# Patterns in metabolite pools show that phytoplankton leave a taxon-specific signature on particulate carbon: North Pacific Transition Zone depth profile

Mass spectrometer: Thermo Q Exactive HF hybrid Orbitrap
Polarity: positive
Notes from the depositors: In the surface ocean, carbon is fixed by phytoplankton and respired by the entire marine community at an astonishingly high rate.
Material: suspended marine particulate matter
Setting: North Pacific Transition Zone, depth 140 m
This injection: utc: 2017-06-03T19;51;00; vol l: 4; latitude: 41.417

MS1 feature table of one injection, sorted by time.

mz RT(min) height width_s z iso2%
144.077 2.34 3.9e4 24 - -
154.061 2.34 3.8e4 11 - -
299.160 2.34 3.7e4 9 - -
94.546 2.35 1.5e5 29 - -
151.035 2.35 1.3e5 25 - -
157.170 2.35 9.9e4 124 - -
181.031 2.35 9.4e4 25 - -
180.044 2.35 7.1e4 38 - -
165.077 2.35 6.1e4 13 - -
167.068 2.35 5.6e4 35 - -
73.532 2.35 5.3e4 42 - -
114.055 2.35 4.4e4 51 - -
207.073 2.35 4.3e4 6 - -
135.066 2.37 1.1e5 17 - -
126.077 2.37 1.1e5 153 - -
329.280 2.37 6.2e4 29 - -
192.062 2.37 5.6e4 29 - -
177.077 2.37 5.4e4 21 - -
314.180 2.37 4.9e4 5 - -
330.264 2.37 4.5e4 8 - -
158.081 2.37 4.4e4 20 - -
152.118 2.37 4.1e4 19 - -
225.207 2.38 2.2e5 36 1 -
69.045 2.38 1.9e5 599 - -
86.061 2.38 1.7e5 522 - -
241.104 2.38 1.0e5 15 - -
167.045 2.38 7.8e4 241 - -
422.184 2.38 5.2e4 37 - -
256.300 2.38 4.9e4 32 - -
166.071 2.38 4.5e4 42 - -
211.300 2.38 3.9e4 16 - -
148.039 2.38 3.3e4 13 - -
277.088 2.40 6.9e4 42 - -
90.055 2.40 4.7e4 21 - -
111.075 2.40 4.6e4 25 - -
168.088 2.40 4.3e4 10 - -
323.175 2.40 4.3e4 19 - -
214.127 2.40 4.2e4 38 - -
336.147 2.40 4.1e4 9 - -
161.082 2.40 3.7e4 11 - -
183.073 2.40 3.5e4 18 - -
111.067 2.41 1.8e5 348 - -
270.134 2.41 7.3e4 6 - -
97.992 2.41 5.3e4 60 - -
63.058 2.41 4.3e4 197 - -
274.057 2.43 1.2e5 164 - -
105.066 2.43 6.2e4 187 - -
179.054 2.43 5.3e4 29 - -
163.033 2.43 4.8e4 23 - -
249.185 2.44 4.4e4 37 - -
452.192 2.44 3.8e4 14 - -
219.142 2.44 3.7e4 5 - -
91.095 2.46 5.0e4 207 - -
280.121 2.46 3.2e4 6 - -
183.113 2.46 3.2e4 7 - -
98.097 2.47 3.4e4 12 - -
227.139 2.49 8.0e4 65 - -
340.029 2.49 4.9e4 12 - -
182.032 2.49 3.9e4 26 - -
152.107 2.49 3.5e4 7 - -
227.546 2.49 3.3e4 15 - -
116.118 2.50 1.4e5 264 - -
199.144 2.50 8.2e4 29 - -
144.077 2.50 3.6e4 8 - -
128.954 2.52 5.2e4 99 - -
96.045 2.53 9.3e4 77 - -
467.134 2.53 5.0e4 164 - -
130.134 2.55 3.6e4 21 - -
89.071 2.56 1.5e5 21 - -
136.062 2.59 3.4e4 11 - -
162.091 2.61 5.4e4 57 - -
398.994 2.61 5.0e4 63 - -
195.123 2.61 4.8e4 11 - -
181.134 2.61 4.2e4 68 - -
136.022 2.63 3.7e4 19 - -
147.977 2.64 4.8e4 66 - -
400.973 2.64 3.4e4 55 - -
241.003 2.64 3.3e4 8 - -
166.046 2.66 1.4e5 31 - -
275.143 2.66 3.4e4 24 - -
151.091 2.67 9.0e4 14 - -
135.102 2.67 4.3e4 177 - -
123.055 2.69 1.4e5 16 - -
94.547 2.69 8.2e4 23 - -
284.295 2.69 3.9e4 113 - -
60.081 2.70 4.6e4 118 - -
62.982 2.70 3.8e4 90 - -
354.940 2.72 1.2e5 63 - -
115.059 2.72 3.4e4 7 - -
446.169 2.73 7.3e4 108 - -
256.059 2.73 3.4e4 12 - -
328.202 2.75 3.7e4 18 - -
82.066 2.76 1.2e5 68 - -
73.077 2.76 6.5e4 123 - -
169.108 2.76 3.4e4 15 - -
97.040 2.81 1.7e5 17 - -
353.352 2.84 3.2e4 20 - -
133.076 2.85 3.7e4 18 - -
206.129 2.85 3.6e4 19 - -
192.138 2.85 3.4e4 20 - -
234.134 2.85 3.3e4 15 - -
414.989 2.87 9.4e4 101 - -
142.123 2.87 5.9e4 34 - -
550.708 2.87 4.9e4 37 - -
245.165 2.87 4.0e4 46 - -
311.020 2.87 3.9e4 36 - -
166.117 2.87 3.4e4 12 - -
119.086 2.88 9.3e4 21 - -
147.092 2.88 3.4e4 14 - -
158.154 2.90 4.4e4 191 - -
357.098 2.91 7.4e4 55 - -
227.543 2.91 3.7e4 36 - -
325.849 2.93 3.8e4 6 - -
197.122 2.94 6.5e4 17 - -
331.201 2.94 3.7e4 39 - -
156.138 2.94 3.5e4 17 - -
259.255 2.96 4.0e4 47 - -
314.908 2.96 3.2e4 16 - -
192.096 2.99 4.4e4 35 - -
226.108 2.99 3.5e4 9 - -
657.254 2.99 3.5e4 39 - -
206.129 2.99 3.4e4 6 - -
120.081 2.99 3.2e4 41 - -
189.002 2.99 3.2e4 10 - -
135.097 3.01 5.3e4 22 - -
191.129 3.01 3.4e4 32 - -
373.962 3.04 5.2e4 167 - -
275.937 3.04 3.6e4 25 - -
148.097 3.05 7.0e4 68 - -
193.002 3.05 4.3e4 78 - -
153.091 3.05 3.4e4 9 - -
315.191 3.07 4.2e4 36 - -
106.053 3.07 3.3e4 41 - -
186.113 3.08 3.8e4 7 - -
299.160 3.08 3.3e4 22 - -
370.234 3.10 9.5e4 277 - -
366.210 3.10 4.5e4 54 - -
100.051 3.10 3.6e4 29 - -
115.087 3.10 3.6e4 30 - -
144.077 3.10 3.3e4 9 - -
314.186 3.11 9.8e4 27 - -
339.920 3.11 5.5e4 46 - -
203.129 3.11 3.9e4 36 - -
132.965 3.13 5.7e4 167 - -
212.033 3.13 4.6e4 85 - -
155.118 3.13 4.3e4 169 - -
193.144 3.13 3.5e4 35 - -
220.133 3.13 3.3e4 13 - -
107.086 3.13 3.3e4 6 - -
166.061 3.13 3.2e4 13 - -
275.143 3.14 3.2e4 46 - -
550.708 3.16 5.8e4 30 - -
244.263 3.16 4.7e4 137 - -
414.259 3.16 4.2e4 28 - -
149.107 3.16 3.5e4 35 - -
323.175 3.16 3.5e4 36 - -
145.979 3.17 8.8e4 192 - -
406.222 3.17 3.4e4 34 - -
165.139 3.17 3.4e4 31 - -
339.621 3.19 4.6e4 42 - -
243.134 3.19 3.8e4 10 - -
211.300 3.19 3.8e4 8 - -
212.895 3.19 3.4e4 7 - -
206.129 3.19 3.2e4 6 - -
162.103 3.20 7.7e4 426 - -
187.097 3.20 3.9e4 12 - -
187.004 3.22 7.4e4 51 - -
100.059 3.22 3.3e4 5 - -
130.967 3.25 1.3e5 181 - -
281.888 3.25 5.2e4 66 - -
413.778 3.25 4.9e4 43 - -
226.180 3.25 4.5e4 10 - -
240.171 3.25 4.0e4 115 - -
108.056 3.25 3.5e4 50 - -
196.885 3.25 3.5e4 5 - -
308.197 3.25 3.4e4 9 - -
365.207 3.26 1.7e5 360 - -
656.253 3.26 1.4e5 167 - -
312.909 3.26 7.0e4 105 - -
236.910 3.26 4.5e4 54 - -
340.029 3.26 3.8e4 11 - -
136.022 3.26 3.5e4 25 - -
272.150 3.26 3.2e4 9 - -
314.908 3.26 3.2e4 18 - -
218.129 3.28 4.1e4 167 - -
368.822 3.28 4.0e4 13 - -
277.935 3.28 3.6e4 16 - -
189.002 3.28 3.3e4 16 - -
150.112 3.29 2.1e5 13 - -
219.899 3.29 1.1e5 55 - -
167.007 3.29 7.6e4 64 - -
415.776 3.29 4.3e4 16 - -
274.274 3.29 4.2e4 57 - -
310.830 3.29 3.7e4 4 - -
326.925 3.29 3.7e4 50 - -
97.065 3.29 3.2e4 20 - -
165.008 3.31 1.8e5 60 - -
192.888 3.31 1.5e5 51 - -
194.886 3.31 1.4e5 51 - -
456.885 3.31 8.3e4 54 - -
416.987 3.31 5.0e4 60 - -
315.043 3.31 4.1e4 51 - -
411.780 3.31 3.4e4 6 - -
156.113 3.31 3.3e4 16 - -
103.956 3.32 2.0e5 197 - -
105.954 3.32 1.0e5 69 - -
266.223 3.32 8.0e4 325 - -
128.071 3.32 7.7e4 24 - -
458.883 3.32 7.4e4 41 - -
446.865 3.32 5.7e4 27 - -
328.842 3.32 5.0e4 16 - -
657.255 3.32 4.5e4 118 - -
117.102 3.32 3.3e4 43 - -
284.149 3.34 1.7e5 26 - -
401.248 3.34 1.2e5 317 - -
221.897 3.34 9.6e4 42 - -
234.912 3.34 5.3e4 48 - -
244.133 3.34 4.5e4 59 - -
166.117 3.35 3.6e4 85 - -
158.096 3.35 3.4e4 12 - -
210.124 3.35 3.3e4 15 - -
64.065 3.35 3.2e4 15 - -
153.102 3.37 7.6e4 429 - -
190.050 3.37 4.2e4 256 - -
100.059 3.37 4.0e4 23 - -
145.097 3.37 3.8e4 135 - -
135.092 3.37 3.4e4 21 - -
234.134 3.37 3.4e4 5 - -
131.162 3.38 4.6e4 66 - -
150.077 3.40 3.8e4 13 - -
225.123 3.40 3.4e4 35 - -
353.352 3.43 3.7e4 23 - -
113.084 3.45 3.2e4 15 - -
115.123 3.46 8.8e4 119 - -
179.118 3.46 5.1e4 294 - -
215.103 3.48 3.5e4 10 - -
241.004 3.48 3.3e4 34 - -
384.221 3.49 9.7e4 342 - -
174.103 3.49 4.4e4 159 - -
301.176 3.49 3.8e4 68 - -
271.137 3.49 3.4e4 24 - -
256.059 3.49 3.3e4 33 - -
186.222 3.51 3.4e4 15 - -
119.086 3.51 3.4e4 21 - -
243.593 3.51 3.3e4 11 - -
110.080 3.51 3.3e4 24 - -
165.139 3.51 3.2e4 22 - -
252.109 3.52 1.0e5 23 - -
153.139 3.52 4.6e4 169 - -
115.050 3.52 3.7e4 210 - -
156.138 3.54 3.4e4 14 - -
136.062 3.57 5.6e4 27 - -
173.100 3.58 9.1e4 13 - -
279.159 3.58 4.6e4 180 - -
256.263 3.58 4.4e4 149 - -
174.106 3.61 3.6e4 6 - -
116.071 3.63 1.0e5 25 - -
112.095 3.64 4.1e4 19 - -
304.176 3.64 3.6e4 47 - -
104.107 3.66 3.5e4 10 - -
125.079 3.69 2.0e5 7 - -
97.084 3.69 1.2e5 7 - -
170.078 3.69 6.9e4 7 - -
124.112 3.69 5.1e4 94 - -
172.081 3.69 4.2e4 6 - -
152.068 3.69 3.6e4 5 - -
189.095 3.71 6.5e4 5 - -
284.197 3.71 3.8e4 43 - -
434.669 3.71 3.5e4 33 - -
115.095 3.71 3.2e4 18 - -
201.113 3.72 3.4e4 25 - -
209.128 3.72 3.3e4 37 - -
339.345 3.74 1.3e5 247 - -
93.045 3.74 7.0e4 37 - -
84.056 3.74 6.6e4 145 - -
329.125 3.74 4.8e4 91 - -
244.119 3.74 4.5e4 224 - -
211.300 3.74 3.4e4 12 - -
226.180 3.75 3.7e4 60 - -
98.080 3.77 3.6e4 30 - -
203.129 3.77 3.4e4 44 - -
315.301 3.78 1.8e5 14 1 -
194.123 3.78 7.8e4 8 - -
167.101 3.78 3.8e4 30 - -
135.092 3.80 3.7e4 59 - -
242.284 3.80 3.6e4 51 - -
147.055 3.81 4.3e4 105 - -
353.352 3.81 3.3e4 27 - -
149.107 3.83 3.5e4 16 - -
213.094 3.84 1.1e5 16 - -
164.101 3.84 8.0e4 12 - -
354.051 3.84 4.9e4 182 - -
425.178 3.84 4.3e4 171 - -
115.059 3.84 3.7e4 19 - -
133.076 3.84 3.5e4 79 - -
284.197 3.84 3.3e4 8 - -
230.140 3.86 1.3e5 328 - -
332.186 3.86 5.0e4 266 - -
251.985 3.86 4.4e4 241 - -
214.127 3.86 3.6e4 74 - -
311.020 3.88 4.6e4 39 - -
117.102 3.91 6.2e4 14 - -
243.149 3.92 7.8e4 407 - -
313.044 3.92 6.6e4 144 - -
183.113 3.92 3.5e4 15 - -
234.134 3.92 3.5e4 29 - -
188.128 3.94 7.7e4 18 - -
339.621 3.94 5.5e4 24 - -
187.097 3.94 3.7e4 113 - -
366.210 3.94 3.7e4 29 - -
169.108 3.94 3.3e4 16 - -
323.175 3.94 3.3e4 39 - -
283.165 3.95 3.6e4 133 - -
98.097 3.95 3.3e4 18 - -
106.053 3.95 3.2e4 31 - -
206.129 3.98 3.8e4 99 - -
220.133 4.00 3.4e4 10 - -
147.092 4.01 3.4e4 34 - -
149.107 4.01 3.4e4 25 - -
131.162 4.03 4.0e4 28 - -
195.124 4.06 6.7e4 104 - -
152.071 4.06 4.2e4 162 - -
212.033 4.06 4.1e4 75 - -
399.911 4.08 1.1e5 94 - -
196.133 4.08 3.6e4 25 - -
62.982 4.08 3.5e4 28 - -
414.260 4.09 3.3e4 26 - -
114.055 4.11 3.7e4 144 - -
269.035 4.12 4.5e4 173 - -
97.992 4.12 3.9e4 82 - -
146.093 4.12 3.5e4 10 - -
328.202 4.12 3.4e4 63 - -
242.158 4.12 3.4e4 44 - -
251.991 4.14 1.3e5 279 - -
275.143 4.14 3.7e4 56 - -
115.087 4.17 1.0e5 14 - -
128.954 4.20 3.6e4 15 - -
85.040 4.23 8.1e4 19 - -
120.102 4.23 3.5e4 12 - -
154.061 4.23 3.3e4 63 - -
115.095 4.24 3.7e4 26 - -
160.133 4.26 3.3e4 17 - -
271.137 4.29 5.2e4 29 - -
383.153 4.31 1.8e5 21 - -
204.124 4.32 4.3e4 146 - -
73.532 4.34 5.5e4 35 - -
284.197 4.34 4.1e4 44 - -
154.086 4.34 3.6e4 5 - -
258.170 4.35 3.8e4 24 - -
241.004 4.35 3.8e4 71 - -
104.107 4.41 3.4e4 85 - -
180.088 4.43 3.4e4 17 - -
259.255 4.44 4.1e4 94 - -
238.119 4.46 3.7e4 47 - -
214.065 4.49 1.1e5 52 - -
289.121 4.50 3.4e4 28 - -
150.085 4.54 3.8e4 38 - -
550.708 4.57 5.2e4 44 - -
479.192 4.57 5.1e4 26 - -
396.037 4.57 3.4e4 56 - -
273.089 4.61 1.1e5 21 - -
85.051 4.63 4.2e4 22 - -
124.041 4.64 2.0e5 66 - -
394.189 4.64 4.0e4 84 - -
194.092 4.64 3.9e4 127 - -
289.121 4.66 3.8e4 12 - -
209.103 4.66 3.7e4 67 - -
285.030 4.70 8.5e4 139 - -
225.123 4.70 3.7e4 53 - -
137.107 4.72 5.9e4 281 - -
143.154 4.73 4.1e4 96 - -
353.352 4.73 3.6e4 60 - -
275.143 4.73 3.3e4 29 - -
397.912 4.75 1.3e5 97 - -
283.282 4.75 7.8e4 187 - -
137.059 4.75 5.3e4 17 - -
339.621 4.75 5.1e4 26 - -
176.093 4.75 3.8e4 62 - -
414.260 4.76 3.5e4 21 - -
149.060 4.76 3.4e4 34 - -
347.150 4.81 5.9e4 17 - -
100.051 4.81 3.7e4 71 - -
272.150 4.81 3.4e4 28 - -
196.091 4.81 3.4e4 13 - -
198.079 4.84 9.1e4 17 - -
136.076 4.86 3.6e4 18 - -
126.055 4.89 4.4e4 98 - -
279.019 4.95 3.4e4 110 - -
122.547 4.96 3.9e4 37 - -
329.622 4.96 3.3e4 14 - -
172.097 4.96 3.3e4 35 - -
97.992 4.98 3.4e4 23 - -
211.300 4.98 3.3e4 18 - -
242.158 5.07 3.4e4 27 - -
280.121 5.07 3.3e4 20 - -
114.066 5.09 2.3e5 17 - -
130.134 5.10 3.5e4 83 - -
330.264 5.10 3.3e4 10 - -
108.056 5.12 3.6e4 112 - -
97.065 5.12 3.3e4 41 - -
